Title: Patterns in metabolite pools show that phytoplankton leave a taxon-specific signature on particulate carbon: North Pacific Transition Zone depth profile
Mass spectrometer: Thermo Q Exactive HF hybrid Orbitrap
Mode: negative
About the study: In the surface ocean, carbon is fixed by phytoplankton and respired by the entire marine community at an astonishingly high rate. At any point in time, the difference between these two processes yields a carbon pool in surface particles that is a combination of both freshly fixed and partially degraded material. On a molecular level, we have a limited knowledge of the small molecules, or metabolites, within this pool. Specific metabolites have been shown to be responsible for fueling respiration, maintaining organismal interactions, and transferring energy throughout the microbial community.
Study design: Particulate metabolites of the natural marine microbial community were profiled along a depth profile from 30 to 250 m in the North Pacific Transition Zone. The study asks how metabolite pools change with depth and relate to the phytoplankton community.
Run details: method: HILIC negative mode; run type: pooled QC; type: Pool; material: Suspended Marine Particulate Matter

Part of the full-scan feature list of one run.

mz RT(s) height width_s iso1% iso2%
60.957 931 3.6e5 23 - -
143.071 931 1.4e5 6 - -
212.835 932 3.6e5 13 - -
68.013 932 1.9e5 6 - -
122.035 932 1.7e5 12 - -
98.024 932 1.4e5 5 - -
82.040 932 1.1e5 4 - -
60.979 933 2.1e5 34 - -
138.937 934 3.0e5 5 - -
132.867 934 2.7e5 52 - -
199.170 934 1.2e5 7 - -
136.862 935 1.0e5 7 - -
223.798 936 1.7e5 42 - -
138.019 936 1.3e5 13 - -
165.019 936 9.1e4 9 - -
60.974 938 1.8e5 10 - -
94.956 938 1.4e5 25 - -
61.027 939 3.3e5 13 - -
129.055 939 1.9e5 61 - -
96.977 939 1.8e5 8 - -
118.903 939 1.4e5 26 - -
138.937 940 2.9e5 29 - -
434.801 940 1.6e5 65 - -
158.008 940 1.1e5 10 - -
133.051 941 1.7e5 6 - -
93.008 941 1.6e5 6 - -
175.062 941 1.5e5 6 - -
96.714 941 1.3e5 7 - -
116.024 941 1.3e5 6 - -
61.003 942 3.7e5 17 - -
60.957 942 3.2e5 28 - -
96.941 943 1.4e5 13 - -
149.046 943 9.4e4 7 - -
145.051 944 4.8e5 8 - -
131.035 944 3.6e5 8 - -
148.051 944 3.4e5 8 - -
130.040 944 3.3e5 6 - -
120.056 944 3.1e5 10 - -
134.035 944 3.0e5 17 - -
105.045 944 2.9e5 7 - -
